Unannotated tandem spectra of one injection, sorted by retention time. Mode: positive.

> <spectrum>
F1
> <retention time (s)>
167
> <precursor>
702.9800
#peak_mz	Intensity %
128.954	27
292.960	50
350.982	100
374.964	4
383.008	20

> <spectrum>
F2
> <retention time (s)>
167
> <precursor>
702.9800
#peak_mz	Intensity %
350.966	64
382.985	93
538.945	67
620.966	100

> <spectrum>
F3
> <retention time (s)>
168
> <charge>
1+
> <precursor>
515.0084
#peak_mz	Intensity %
104.992	33
186.995	100
268.999	47

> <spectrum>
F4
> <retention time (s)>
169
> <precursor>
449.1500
#peak_mz	Intensity %
260.993	5
337.024	38
393.087	100
449.148	12

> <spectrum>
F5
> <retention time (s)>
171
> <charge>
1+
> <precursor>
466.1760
#peak_mz	Intensity %
128.954	14
214.143	4
337.025	22
393.087	100
449.147	9
466.175	7

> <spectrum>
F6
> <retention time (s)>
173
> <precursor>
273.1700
#peak_mz	Intensity %
114.066	1
133.083	27
273.168	100

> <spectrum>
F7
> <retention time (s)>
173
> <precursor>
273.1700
#peak_mz	Intensity %
123.133	4
133.062	100
171.060	4
186.126	4
199.130	3
203.148	4
213.001	3
215.101	6
217.061	5
227.270	33
231.149	3
241.185	9
245.213	6
255.275	60
256.249	5

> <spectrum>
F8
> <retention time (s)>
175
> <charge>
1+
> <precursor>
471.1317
#peak_mz	Intensity %
267.179	1
302.245	1
325.182	1
339.221	2
341.216	2
349.166	1
353.187	2
365.120	1
381.276	1
383.245	1
388.996	1
397.257	1
410.431	1
411.237	2
413.128	2
428.199	1
435.216	1
439.258	1
452.242	2
453.243	12
454.221	2
471.127	100

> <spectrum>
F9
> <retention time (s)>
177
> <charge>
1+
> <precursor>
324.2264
#peak_mz	Intensity %
210.222	5
212.143	18
249.180	100
254.097	27
256.120	6
264.054	5
306.240	11
307.163	10

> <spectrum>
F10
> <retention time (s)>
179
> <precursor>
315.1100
#peak_mz	Intensity %
93.901	10
94.866	10
121.065	19
187.112	100
226.180	23
243.775	10
255.114	33
255.160	21
269.189	29
283.108	64
297.186	49

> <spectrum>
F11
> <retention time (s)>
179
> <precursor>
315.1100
#peak_mz	Intensity %
143.174	5
187.096	41
209.151	8
211.207	6
216.220	8
217.217	10
226.187	5
227.260	10
239.206	5
241.223	6
242.098	7
251.234	5
255.175	43
257.238	5
269.278	30
271.207	8
273.089	24
279.117	10
283.125	25
287.243	14
297.072	100
298.147	27

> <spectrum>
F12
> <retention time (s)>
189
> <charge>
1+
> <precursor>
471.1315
#peak_mz	Intensity %
225.133	8
297.226	8
325.226	6
330.284	9
331.220	8
341.073	10
353.227	7
365.297	21
366.400	9
369.208	6
381.271	8
383.180	10
397.244	8
410.964	18
412.118	8
413.178	16
424.343	8
426.725	10
439.309	13
452.204	20
453.234	100
454.308	23

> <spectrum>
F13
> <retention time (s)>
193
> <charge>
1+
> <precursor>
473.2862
#peak_mz	Intensity %
184.149	4
302.240	7
333.144	23
373.172	100
374.185	6
409.057	5
413.236	4
415.129	3
417.120	8
426.297	19
455.135	12
456.267	5

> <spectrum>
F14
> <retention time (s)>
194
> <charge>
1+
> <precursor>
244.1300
#peak_mz	Intensity %
170.055	100
188.065	63
244.128	40

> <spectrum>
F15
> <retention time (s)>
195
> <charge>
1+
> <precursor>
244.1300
#peak_mz	Intensity %
170.082	15
186.143	4
187.179	11
188.043	100

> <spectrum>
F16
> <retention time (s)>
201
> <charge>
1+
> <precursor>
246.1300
#peak_mz	Intensity %
170.055	69
171.058	97
172.062	100
179.048	5
189.069	40
190.071	42
239.870	5

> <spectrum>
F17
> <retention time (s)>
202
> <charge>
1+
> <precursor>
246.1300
#peak_mz	Intensity %
170.053	14
171.022	19
172.095	15
188.056	27
189.057	100
190.056	84
228.157	4

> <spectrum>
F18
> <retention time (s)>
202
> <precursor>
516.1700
#peak_mz	Intensity %
133.087	3
401.215	100
460.095	5

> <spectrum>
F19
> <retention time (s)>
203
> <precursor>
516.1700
#peak_mz	Intensity %
369.326	6
401.194	28
456.052	8
458.194	4
460.182	5
469.306	3
480.162	4
481.208	10
484.250	4
497.294	4
498.440	17
499.185	100
507.581	3

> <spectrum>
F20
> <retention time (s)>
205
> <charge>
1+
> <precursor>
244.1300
#peak_mz	Intensity %
169.061	5
170.055	100
188.065	38
244.128	29

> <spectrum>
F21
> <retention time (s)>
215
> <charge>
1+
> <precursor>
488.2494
#peak_mz	Intensity %
123.063	6
216.086	81
274.081	100
298.148	6
356.161	6
471.281	17
482.046	4

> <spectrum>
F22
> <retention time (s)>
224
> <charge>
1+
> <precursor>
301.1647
#peak_mz	Intensity %
143.051	4
163.166	5
177.158	5
187.077	3
213.029	8
215.146	4
227.220	8
229.242	3
231.239	8
239.245	5
240.303	8
241.284	17
243.236	9
245.131	7
255.176	15
257.167	5
259.200	26
265.255	11
269.117	5
273.281	11
283.188	100
284.206	14

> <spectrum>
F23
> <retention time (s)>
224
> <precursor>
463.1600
#peak_mz	Intensity %
275.009	18
351.040	20
407.103	100

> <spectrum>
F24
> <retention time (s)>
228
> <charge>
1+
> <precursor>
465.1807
#peak_mz	Intensity %
331.120	4
387.171	64
408.263	4
409.125	35
433.123	100

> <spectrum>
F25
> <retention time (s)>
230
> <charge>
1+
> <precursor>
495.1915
#peak_mz	Intensity %
369.234	14
439.105	100
440.064	4

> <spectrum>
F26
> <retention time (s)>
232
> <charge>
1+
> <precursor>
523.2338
#peak_mz	Intensity %
99.082	47
143.862	46
179.031	47
246.148	51
272.174	48
274.858	53
275.217	48
465.179	100

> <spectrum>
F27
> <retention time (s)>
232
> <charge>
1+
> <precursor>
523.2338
#peak_mz	Intensity %
193.218	3
279.136	3
309.157	3
323.263	3
361.076	4
367.051	3
385.243	5
393.086	5
407.117	3
435.178	5
443.175	5
449.230	3
463.123	27
465.113	100
467.129	5
477.115	3
479.243	6
487.109	8
491.136	6
505.094	32
506.198	21
514.749	6

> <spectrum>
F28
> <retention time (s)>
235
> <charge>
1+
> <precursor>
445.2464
#peak_mz	Intensity %
183.200	4
223.151	5
271.169	3
307.310	4
310.903	3
313.188	4
347.166	4
355.233	4
369.243	5
371.245	4
385.147	20
387.222	9
400.353	4
401.331	9
409.256	7
410.293	6
413.302	5
427.204	57
428.294	100
429.066	30
436.754	5

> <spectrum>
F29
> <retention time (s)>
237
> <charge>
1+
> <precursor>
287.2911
#peak_mz	Intensity %
104.089	11
128.143	16
147.068	100
227.154	3
245.167	4
269.157	18

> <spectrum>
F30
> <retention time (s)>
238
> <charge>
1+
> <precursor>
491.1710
#peak_mz	Intensity %
353.300	3
393.115	18
435.115	27
449.146	100

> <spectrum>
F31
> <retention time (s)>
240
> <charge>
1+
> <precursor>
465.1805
#peak_mz	Intensity %
331.168	4
387.191	62
408.307	4
409.148	41
433.195	100

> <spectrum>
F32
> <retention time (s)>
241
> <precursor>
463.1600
#peak_mz	Intensity %
275.009	15
351.040	20
407.103	100

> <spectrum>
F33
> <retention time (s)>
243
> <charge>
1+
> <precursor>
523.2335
#peak_mz	Intensity %
293.213	3
335.141	5
435.172	5
447.178	4
463.128	19
465.127	100
479.319	4
487.109	4
491.384	4
505.260	19
506.137	66

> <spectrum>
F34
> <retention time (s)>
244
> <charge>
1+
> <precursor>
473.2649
#peak_mz	Intensity %
102.067	14
102.092	8
119.085	13
121.065	41
131.071	15
133.086	100
141.880	9
147.080	17
165.091	21
177.113	28
181.186	8
236.048	8
247.205	25
291.231	21
331.186	10
337.001	8
338.981	11
371.223	14
372.223	22
400.308	9
409.176	89
449.315	10

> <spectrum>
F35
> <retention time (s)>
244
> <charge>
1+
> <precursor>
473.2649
#peak_mz	Intensity %
352.920	3
359.393	4
360.346	3
372.308	3
388.096	3
409.358	4
413.222	5
415.213	4
425.424	46
426.206	4
455.373	10
461.872	3
464.822	4
467.411	100

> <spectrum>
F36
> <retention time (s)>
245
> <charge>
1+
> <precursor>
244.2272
#peak_mz	Intensity %
100.045	57
104.134	7
167.126	7
168.983	3
170.089	18
188.016	100
226.166	47
244.223	85

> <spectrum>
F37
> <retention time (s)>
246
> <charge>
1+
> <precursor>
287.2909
#peak_mz	Intensity %
104.108	10
128.095	11
147.116	100
269.246	4

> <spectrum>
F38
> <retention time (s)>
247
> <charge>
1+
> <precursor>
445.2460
#peak_mz	Intensity %
385.224	7
387.024	5
427.289	43
428.312	100
429.100	13

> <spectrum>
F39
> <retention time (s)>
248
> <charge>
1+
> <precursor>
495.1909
#peak_mz	Intensity %
369.167	14
439.103	100

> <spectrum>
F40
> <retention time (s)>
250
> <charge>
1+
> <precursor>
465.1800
#peak_mz	Intensity %
331.110	4
387.144	63
408.195	4
409.097	40
433.124	100

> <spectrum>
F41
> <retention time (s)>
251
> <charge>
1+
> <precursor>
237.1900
#peak_mz	Intensity %
86.135	100
87.096	58

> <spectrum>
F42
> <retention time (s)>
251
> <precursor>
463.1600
#peak_mz	Intensity %
275.008	13
351.040	20
407.102	100
463.166	32

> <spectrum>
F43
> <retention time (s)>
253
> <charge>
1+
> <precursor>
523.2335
#peak_mz	Intensity %
137.072	4
335.293	4
337.121	6
435.271	4
463.342	15
465.221	100
466.459	5
479.333	4
480.415	4
487.239	6
505.213	18
506.235	4

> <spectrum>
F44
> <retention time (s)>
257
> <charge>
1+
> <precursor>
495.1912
#peak_mz	Intensity %
369.196	15
439.131	100
439.851	3

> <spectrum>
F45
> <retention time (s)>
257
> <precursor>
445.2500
#peak_mz	Intensity %
239.099	5
257.152	10
275.161	12
279.160	6
313.188	11
315.254	6
323.265	5
341.163	8
355.271	8
357.129	10
373.258	7
381.327	8
385.136	27
387.195	17
399.398	9
409.147	18
410.162	7
413.284	13
427.226	100
428.288	30
429.173	50
439.020	6

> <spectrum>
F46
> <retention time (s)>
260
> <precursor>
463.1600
#peak_mz	Intensity %
275.009	11
351.040	22
407.103	100
463.166	25

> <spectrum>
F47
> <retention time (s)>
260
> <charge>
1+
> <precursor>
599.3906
#peak_mz	Intensity %
102.091	37
123.117	7
128.107	2
166.159	3
184.170	17
202.108	3
216.123	45
242.139	2
298.202	21
302.197	10
385.271	22
416.229	7
467.349	4
499.303	6
599.392	100

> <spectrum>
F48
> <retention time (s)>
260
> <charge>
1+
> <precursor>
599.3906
#peak_mz	Intensity %
159.045	5
166.120	5
184.144	27
202.093	4
216.080	67
298.130	100
302.123	26
385.220	66
416.196	37
424.239	3
467.300	63
499.249	25
538.300	4

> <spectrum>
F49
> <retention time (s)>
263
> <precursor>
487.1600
#peak_mz	Intensity %
216.126	1
273.303	1
291.230	1
417.162	1
434.324	1
439.974	9
446.721	1
468.235	1
469.271	1
470.355	1
476.337	1
482.107	2
487.162	100

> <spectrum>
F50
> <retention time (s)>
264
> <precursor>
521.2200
#peak_mz	Intensity %
237.164	5
303.154	5
313.357	7
391.300	7
401.304	9
411.274	5
421.006	8
444.180	10
451.152	7
453.201	5
461.119	17
463.102	14
465.230	9
474.068	6
477.011	9
484.970	9
489.198	8
502.515	10
503.351	47
504.329	21
512.349	100
515.690	14

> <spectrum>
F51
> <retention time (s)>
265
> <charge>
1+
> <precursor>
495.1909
#peak_mz	Intensity %
369.165	13
439.100	100
495.190	10

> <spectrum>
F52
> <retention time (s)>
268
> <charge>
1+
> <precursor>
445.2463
#peak_mz	Intensity %
139.155	18
229.216	14
239.143	18
242.075	14
253.097	15
257.099	28
297.019	17
313.243	21
357.303	24
359.267	14
373.290	23
385.127	66
387.294	30
399.407	15
400.224	16
400.929	20
403.227	26
413.475	14
426.502	27
427.264	97
428.263	58
429.153	100

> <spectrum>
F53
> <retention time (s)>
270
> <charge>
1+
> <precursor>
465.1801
#peak_mz	Intensity %
331.109	4
387.151	65
408.314	3
409.085	29
433.154	100

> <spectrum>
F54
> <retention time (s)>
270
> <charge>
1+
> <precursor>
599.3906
#peak_mz	Intensity %
123.117	5
166.159	5
184.170	54
202.108	2
216.123	34
242.139	2
245.150	2
285.181	5
298.202	40
302.196	7
385.271	21
459.271	4
467.349	2
499.302	17
599.391	100

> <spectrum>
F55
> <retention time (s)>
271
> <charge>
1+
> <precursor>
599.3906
#peak_mz	Intensity %
166.145	4
184.159	60
216.092	35
298.187	100
302.192	15
385.271	23
459.226	5
467.333	18
499.298	45
500.225	4

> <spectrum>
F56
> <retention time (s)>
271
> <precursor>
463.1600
#peak_mz	Intensity %
275.009	14
351.040	22
407.103	100
463.165	40

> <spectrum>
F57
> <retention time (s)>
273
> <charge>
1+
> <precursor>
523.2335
#peak_mz	Intensity %
281.112	4
385.313	4
397.094	5
405.224	4
425.186	4
445.283	5
449.177	4
451.066	8
453.339	4
463.073	25
464.140	11
465.132	100
465.958	7
467.265	11
470.391	6
479.279	6
481.287	7
485.209	5
487.197	3
502.730	4
504.560	7
505.363	24

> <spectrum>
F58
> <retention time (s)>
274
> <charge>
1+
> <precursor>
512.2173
#peak_mz	Intensity %
341.102	3
434.326	5
438.453	4
440.115	6
451.326	4
453.108	5
454.330	6
464.438	4
466.342	6
467.165	6
468.138	4
476.274	6
477.397	4
480.215	3
493.600	6
494.520	28
495.341	100

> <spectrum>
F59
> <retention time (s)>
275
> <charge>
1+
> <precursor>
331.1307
#peak_mz	Intensity %
83.093	10
175.009	74
181.031	6
227.102	11
231.072	45
275.099	100
313.220	9

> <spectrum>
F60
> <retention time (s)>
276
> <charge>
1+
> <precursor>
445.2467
#peak_mz	Intensity %
180.929	35
198.183	27
204.195	12
213.129	23
214.847	19
227.025	38
238.124	21
271.249	29
357.027	22
363.025	46
367.209	21
372.935	13
374.958	98
380.442	16
395.191	15
409.205	20
426.404	34
427.222	100
427.899	23
429.018	26
429.925	15
443.077	24

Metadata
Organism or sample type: Homo sapiens
Acquired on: LTQ Velos ETD
Method: lipidomics LC-MS/MS positive mode
Clinical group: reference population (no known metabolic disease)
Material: cerebrospinal fluid
Project: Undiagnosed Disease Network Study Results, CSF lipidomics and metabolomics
